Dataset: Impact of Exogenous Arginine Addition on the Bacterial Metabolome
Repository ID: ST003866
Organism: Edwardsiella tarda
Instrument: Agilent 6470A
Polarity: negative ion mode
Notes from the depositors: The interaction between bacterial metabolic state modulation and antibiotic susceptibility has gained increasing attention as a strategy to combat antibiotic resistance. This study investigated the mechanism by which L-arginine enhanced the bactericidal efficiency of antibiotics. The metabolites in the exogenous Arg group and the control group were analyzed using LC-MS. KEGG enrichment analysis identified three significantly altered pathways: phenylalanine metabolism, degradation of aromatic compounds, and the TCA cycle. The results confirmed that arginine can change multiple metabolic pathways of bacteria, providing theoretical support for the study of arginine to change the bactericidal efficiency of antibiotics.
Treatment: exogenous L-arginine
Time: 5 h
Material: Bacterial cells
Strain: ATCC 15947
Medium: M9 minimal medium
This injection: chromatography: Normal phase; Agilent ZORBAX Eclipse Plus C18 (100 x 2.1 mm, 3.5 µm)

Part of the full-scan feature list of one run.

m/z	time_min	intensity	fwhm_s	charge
275.013	5.92	1.2e6	49	-
179.012	5.92	1.0e6	35	-
237.015	5.92	1.0e6	31	-
203.013	5.92	9.3e5	34	-
269.041	5.92	9.2e5	25	-
225.015	5.92	7.3e5	11	-
357.037	5.92	6.2e5	17	-
214.993	5.93	3.8e6	32	-
271.001	5.93	3.4e6	31	-
248.979	5.93	3.3e6	5	-
208.095	5.93	2.8e6	5	-
234.999	5.93	2.7e6	37	-
348.051	5.93	2.2e6	4	-
193.084	5.93	2.1e6	5	-
243.005	5.93	1.7e6	37	-
335.033	5.93	1.6e6	31	-
260.980	5.93	1.6e6	7	-
331.036	5.93	1.6e6	7	-
347.032	5.93	1.6e6	32	-
307.077	5.93	1.5e6	4	-
118.926	5.93	1.5e6	144	-
295.019	5.93	1.4e6	46	-
217.107	5.93	1.1e6	4	-
189.112	5.93	1.1e6	4	-
268.068	5.93	1.0e6	2	-
235.019	5.93	1.0e6	30	-
267.026	5.93	9.5e5	26	-
279.025	5.93	8.3e5	23	-
181.007	5.93	8.2e5	17	-
250.987	5.93	7.9e5	2	-
329.042	5.93	6.1e5	9	-
367.002	5.94	3.7e6	56	-
381.018	5.94	3.2e6	51	-
260.996	5.94	2.6e6	29	-
671.399	5.94	2.2e6	4	-
428.205	5.94	2.0e6	5	-
339.103	5.94	2.0e6	4	-
322.088	5.94	1.8e6	6	-
411.190	5.94	1.3e6	6	-
213.014	5.94	1.1e6	29	-
465.038	5.94	8.8e5	24	-
322.976	5.94	8.3e5	13	-
368.982	5.94	7.4e5	5	-
447.129	5.94	7.0e5	2	-
246.038	5.95	2.6e6	4	-
227.074	5.95	1.6e6	3	-
256.059	5.95	1.6e6	3	-
212.054	5.95	1.2e6	3	-
183.102	5.95	1.1e6	4	-
225.113	5.95	9.5e5	4	-
356.023	5.95	8.3e5	14	-
224.979	5.95	7.7e5	12	-
137.060	5.96	3.4e6	4	-
282.132	5.97	1.6e6	4	-
173.117	5.97	8.7e5	4	-
104.953	5.98	7.1e5	5	-
258.171	5.99	9.9e5	4	-
218.986	6.00	3.6e6	11	-
399.179	6.00	9.8e5	5	-
521.263	6.01	2.9e6	5	-
150.001	6.01	1.9e6	4	-
247.020	6.01	1.7e6	21	-
604.245	6.01	9.8e5	4	-
382.163	6.01	8.6e5	5	-
245.002	6.02	3.4e6	21	-
309.963	6.02	6.2e5	6	-
348.992	6.03	3.5e6	22	-
297.038	6.03	3.3e6	4	-
281.946	6.03	2.9e6	4	-
208.983	6.03	2.4e6	20	-
177.055	6.03	2.3e6	4	-
340.986	6.03	1.8e6	9	-
427.040	6.03	1.4e6	39	-
181.086	6.03	1.4e6	4	-
267.967	6.03	1.2e6	2	-
258.916	6.03	6.4e5	9	-
365.023	6.04	3.0e6	34	-
477.037	6.04	1.6e6	40	-
501.018	6.04	1.3e6	52	-
483.027	6.04	1.2e6	55	-
320.980	6.04	1.1e6	62	-
195.007	6.04	8.5e5	9	-
185.081	6.04	7.6e5	3	-
449.277	6.05	1.6e6	3	-
159.102	6.05	1.2e6	5	-
182.118	6.05	9.4e5	2	-
333.053	6.05	7.8e5	6	-
145.086	6.05	2.2e6	4	-
259.155	6.05	1.7e6	5	-
371.900	6.05	1.2e6	42	-
269.139	6.05	1.2e6	5	-
344.980	6.05	1.2e6	22	-
279.006	6.06	4.1e6	29	-
216.988	6.06	2.8e6	28	-
286.976	6.06	1.7e6	5	-
515.035	6.06	8.4e5	20	-
222.999	6.07	3.2e6	44	-
206.988	6.07	3.1e6	11	-
152.034	6.07	2.5e6	4	-
413.024	6.07	2.5e6	44	-
384.992	6.07	2.4e6	57	-
445.031	6.07	2.3e6	37	-
369.239	6.07	1.7e6	3	-
328.903	6.07	9.5e5	90	-
492.236	6.07	9.4e5	4	-
140.995	6.07	8.9e5	32	-
533.025	6.07	8.3e5	16	-
104.953	6.07	8.3e5	5	-
541.012	6.07	8.1e5	4	-
383.033	6.07	7.5e5	3	-
326.903	6.07	6.4e5	6	-
399.008	6.08	3.4e6	60	-
267.006	6.08	2.8e6	37	-
265.010	6.08	2.2e6	43	-
291.082	6.08	2.0e6	4	-
207.967	6.08	1.7e6	86	-
269.021	6.08	1.3e6	27	-
359.070	6.08	9.1e5	4	-
301.047	6.08	8.9e5	23	-
279.025	6.08	7.9e5	4	-
224.995	6.09	3.8e6	23	-
369.035	6.09	3.1e6	27	-
353.023	6.09	2.9e6	33	-
288.991	6.09	2.5e6	37	-
251.011	6.09	1.6e6	33	-
359.032	6.09	1.0e6	38	-
338.874	6.09	9.4e5	30	-
498.247	6.09	7.8e5	3	-
275.054	6.10	2.7e6	4	-
385.030	6.10	1.9e6	38	-
261.015	6.10	1.5e6	38	-
351.044	6.10	1.5e6	26	-
342.007	6.10	8.8e5	22	-
324.991	6.11	4.1e6	44	-
293.003	6.11	2.2e6	44	-
265.108	6.11	1.1e6	2	-
365.888	6.11	9.3e5	20	-
529.012	6.11	8.4e5	15	-
343.039	6.11	7.9e5	4	-
384.017	6.11	7.2e5	7	-
269.002	6.12	3.5e6	28	-
311.012	6.12	2.5e6	28	-
313.010	6.12	2.3e6	51	-
352.986	6.12	1.9e6	59	-
317.022	6.12	1.9e6	37	-
249.015	6.12	1.5e6	33	-
260.916	6.12	9.4e5	25	-
253.105	6.12	9.0e5	2	-
262.994	6.13	4.0e6	33	-
401.041	6.13	2.3e6	28	-
417.036	6.13	1.5e6	38	-
379.039	6.13	1.1e6	29	-
300.026	6.13	9.2e5	4	-
415.954	6.13	8.5e5	4	-
299.026	6.14	4.0e6	8	-
431.014	6.14	3.2e6	50	-
238.994	6.14	2.8e6	21	-
397.030	6.14	2.5e6	33	-
338.013	6.14	2.0e6	4	-
292.007	6.14	1.8e6	5	-
457.030	6.14	1.5e6	48	-
519.009	6.14	9.1e5	16	-
163.039	6.15	3.9e6	5	-
248.995	6.15	3.8e6	23	-
303.007	6.15	3.4e6	40	-
365.004	6.15	3.3e6	42	-
240.990	6.15	3.2e6	36	-
254.986	6.15	3.1e6	27	-
272.997	6.15	3.1e6	38	-
416.999	6.15	3.0e6	54	-
287.012	6.15	2.9e6	35	-
463.021	6.15	2.9e6	40	-
315.007	6.15	2.8e6	46	-
367.019	6.15	2.4e6	38	-
232.984	6.15	2.4e6	36	-
255.006	6.15	2.4e6	38	-
310.994	6.15	2.2e6	46	-
429.036	6.15	2.2e6	29	-
250.142	6.15	2.1e6	4	-
495.028	6.15	1.9e6	41	-
425.024	6.15	1.9e6	51	-
297.016	6.15	1.7e6	44	-
159.102	6.15	1.5e6	4	-
324.033	6.15	1.3e6	3	-
411.046	6.15	1.3e6	27	-
327.025	6.15	1.2e6	43	-
187.133	6.15	1.1e6	2	-
383.050	6.15	1.1e6	21	-
247.054	6.15	8.3e5	3	-
296.981	6.15	8.1e5	5	-
289.027	6.15	8.0e5	14	-
402.008	6.15	7.9e5	6	-
543.028	6.15	7.8e5	4	-
521.025	6.15	7.7e5	5	-
331.038	6.15	7.3e5	12	-
245.020	6.15	7.1e5	7	-
284.997	6.16	4.1e6	56	-
329.003	6.16	3.6e6	29	-
252.990	6.16	3.2e6	33	-
295.000	6.16	3.1e6	36	-
413.004	6.16	3.0e6	47	-
403.020	6.16	3.0e6	39	-
298.994	6.16	2.7e6	58	-
386.989	6.16	2.7e6	42	-
331.001	6.16	2.7e6	55	-
277.010	6.16	2.1e6	34	-
339.181	6.16	2.0e6	4	-
263.012	6.16	1.9e6	40	-
377.023	6.16	1.8e6	42	-
306.982	6.16	1.7e6	36	-
309.016	6.16	1.6e6	36	-
284.981	6.16	1.5e6	13	-
231.027	6.16	1.3e6	5	-
367.039	6.16	1.1e6	32	-
509.043	6.16	1.0e6	35	-
459.047	6.16	1.0e6	22	-
211.018	6.16	9.6e5	28	-
399.045	6.16	8.1e5	12	-
419.032	6.17	3.6e6	29	-
447.027	6.17	3.3e6	33	-
335.013	6.17	3.0e6	39	-
327.006	6.17	2.6e6	38	-
271.019	6.17	2.1e6	8	-
354.983	6.17	1.9e6	45	-
441.036	6.17	1.1e6	42	-
291.026	6.17	8.9e5	8	-
436.970	6.17	8.6e5	6	-
252.903	6.17	8.0e5	12	-
334.978	6.17	7.4e5	9	-
363.007	6.18	2.9e6	52	-
427.020	6.18	2.2e6	43	-
216.102	6.18	2.2e6	4	-
265.003	6.18	9.2e5	2	-
270.171	6.19	1.6e6	4	-
407.033	6.19	1.1e6	53	-
370.977	6.19	7.1e5	4	-
491.054	6.19	7.0e5	8	-
347.013	6.20	2.3e6	40	-
460.106	6.20	2.0e6	5	-
270.981	6.20	1.8e6	33	-
310.977	6.20	9.3e5	2	-
450.984	6.20	7.3e5	11	-
199.097	6.21	2.4e6	4	-
246.981	6.21	2.2e6	11	-
267.085	6.21	1.1e6	3	-
241.144	6.21	9.2e5	3	-
273.171	6.23	1.9e6	4	-
173.117	6.23	8.5e5	3	-
104.953	6.23	7.4e5	9	-
283.001	6.24	3.6e6	45	-
278.987	6.24	3.2e6	15	-
433.047	6.24	1.7e6	29	-
375.026	6.24	1.5e6	51	-
349.029	6.24	1.4e6	35	-
415.056	6.24	9.8e5	16	-
207.102	6.24	9.0e5	3	-
368.980	6.24	6.9e5	5	-
281.002	6.25	3.8e6	24	-
361.010	6.25	3.5e6	39	-
322.994	6.25	3.4e6	40	-
344.997	6.25	2.9e6	39	-
343.000	6.25	2.7e6	55	-
229.009	6.25	2.7e6	35	-
292.985	6.25	2.5e6	45	-
435.027	6.25	2.4e6	33	-
343.019	6.25	2.0e6	37	-
409.030	6.25	1.5e6	41	-
330.982	6.25	1.3e6	45	-
361.029	6.25	1.2e6	43	-
301.029	6.25	8.3e5	17	-
434.014	6.25	7.7e5	11	-
357.034	6.25	7.7e5	8	-
394.976	6.25	6.7e5	4	-
290.987	6.26	2.2e6	33	-
307.018	6.26	1.8e6	30	-
350.012	6.26	1.8e6	4	-
336.033	6.26	1.5e6	4	-
304.007	6.26	1.4e6	2	-
373.029	6.26	9.2e5	6	-
406.020	6.26	9.0e5	17	-
421.942	6.26	8.5e5	2	-
279.066	6.26	8.5e5	2	-
217.008	6.26	7.8e5	8	-
226.965	6.26	7.7e5	4	-
268.984	6.27	3.9e6	11	-
527.034	6.27	1.4e6	37	-
473.043	6.27	8.0e5	10	-
453.037	6.27	7.4e5	9	-
470.989	6.27	7.3e5	6	-
252.073	6.28	3.1e6	5	-
312.973	6.28	2.5e6	4	-
266.986	6.28	2.5e6	28	-
359.013	6.28	2.2e6	37	-
507.027	6.28	1.4e6	45	-
480.992	6.28	1.3e6	53	-
522.247	6.28	9.1e5	3	-
493.049	6.28	9.0e5	22	-
396.891	6.28	8.5e5	7	-
555.028	6.28	8.1e5	14	-
521.043	6.28	7.2e5	15	-
316.986	6.29	2.8e6	23	-
345.016	6.29	2.2e6	47	-
408.140	6.29	1.7e6	2	-
305.098	6.29	1.5e6	2	-
322.977	6.29	1.4e6	19	-
296.981	6.29	8.6e5	9	-
113.007	6.29	8.4e5	17	-
418.995	6.30	3.7e6	41	-
353.004	6.30	3.6e6	36	-
385.010	6.30	3.3e6	36	-
449.005	6.30	2.7e6	51	-
215.032	6.30	2.4e6	4	-
399.026	6.30	2.1e6	35	-
258.981	6.30	2.0e6	18	-
147.044	6.30	2.0e6	4	-
293.022	6.30	1.2e6	35	-
402.983	6.30	1.1e6	56	-
378.983	6.30	9.2e5	53	-
425.042	6.30	7.6e5	4	-
221.081	6.31	3.9e6	5	-
408.992	6.31	3.0e6	42	-
236.979	6.31	1.3e6	11	-
289.069	6.31	1.3e6	3	-
577.031	6.31	1.1e6	29	-
487.002	6.31	1.1e6	68	-
439.039	6.31	8.7e5	50	-
319.018	6.32	2.2e6	33	-
466.995	6.32	1.8e6	52	-
449.043	6.32	1.2e6	34	-
381.035	6.32	1.2e6	33	-
393.036	6.32	7.9e5	33	-
338.988	6.33	3.1e6	34	-
325.009	6.33	2.9e6	38	-
497.024	6.33	2.6e6	39	-
393.017	6.33	2.5e6	54	-
342.982	6.33	2.2e6	25	-
459.027	6.33	1.8e6	42	-
267.121	6.33	1.5e6	3	-
465.053	6.33	1.2e6	30	-
339.024	6.33	1.2e6	47	-
404.980	6.33	1.0e6	41	-
325.029	6.33	9.8e5	50	-
469.029	6.34	4.1e6	32	-
465.017	6.34	4.1e6	36	-
332.998	6.34	3.3e6	45	-
346.994	6.34	3.2e6	36	-
417.017	6.34	3.0e6	40	-
451.039	6.34	3.0e6	29	-
439.001	6.34	3.0e6	43	-
397.010	6.34	3.0e6	41	-
380.998	6.34	2.7e6	51	-
395.013	6.34	2.5e6	50	-
184.915	6.34	2.3e6	100	-
411.026	6.34	1.7e6	40	-
511.040	6.34	1.7e6	32	-
388.985	6.34	1.5e6	45	-
461.043	6.34	1.5e6	33	-
389.023	6.34	1.3e6	41	-
328.986	6.34	1.3e6	51	-
557.025	6.34	1.0e6	44	-
489.037	6.34	1.0e6	48	-
371.032	6.34	8.4e5	24	-
414.984	6.34	8.1e5	24	-
487.020	6.35	3.7e6	35	-
280.985	6.35	3.4e6	30	-
337.009	6.35	3.2e6	36	-
166.050	6.35	2.4e6	4	-
447.008	6.35	2.2e6	51	-
446.138	6.35	2.1e6	4	-
436.970	6.35	2.1e6	3	-
379.020	6.35	2.1e6	45	-
225.149	6.35	1.7e6	4	-
193.090	6.35	1.6e6	4	-
531.008	6.35	1.4e6	51	-
443.033	6.35	1.1e6	56	-
505.031	6.35	8.9e5	58	-
483.008	6.36	3.3e6	42	-
453.017	6.36	2.9e6	39	-
324.218	6.36	2.7e6	5	-
382.995	6.36	2.7e6	44	-
197.020	6.36	2.6e6	4	-
312.991	6.36	2.6e6	38	-
387.007	6.36	2.1e6	48	-
257.175	6.36	1.6e6	4	-
300.134	6.36	1.6e6	3	-
473.024	6.36	1.3e6	62	-
421.029	6.36	1.2e6	45	-
473.042	6.36	8.8e5	15	-
403.001	6.37	3.1e6	41	-
357.016	6.37	2.0e6	40	-
482.974	6.37	1.5e6	4	-
563.013	6.37	1.2e6	37	-
421.942	6.37	1.0e6	3	-
289.934	6.37	9.2e5	5	-
377.004	6.38	4.0e6	29	-
249.110	6.38	2.4e6	4	-
463.161	6.38	2.1e6	5	-
183.138	6.38	1.9e6	4	-
467.033	6.38	1.8e6	36	-
509.024	6.38	1.5e6	45	-
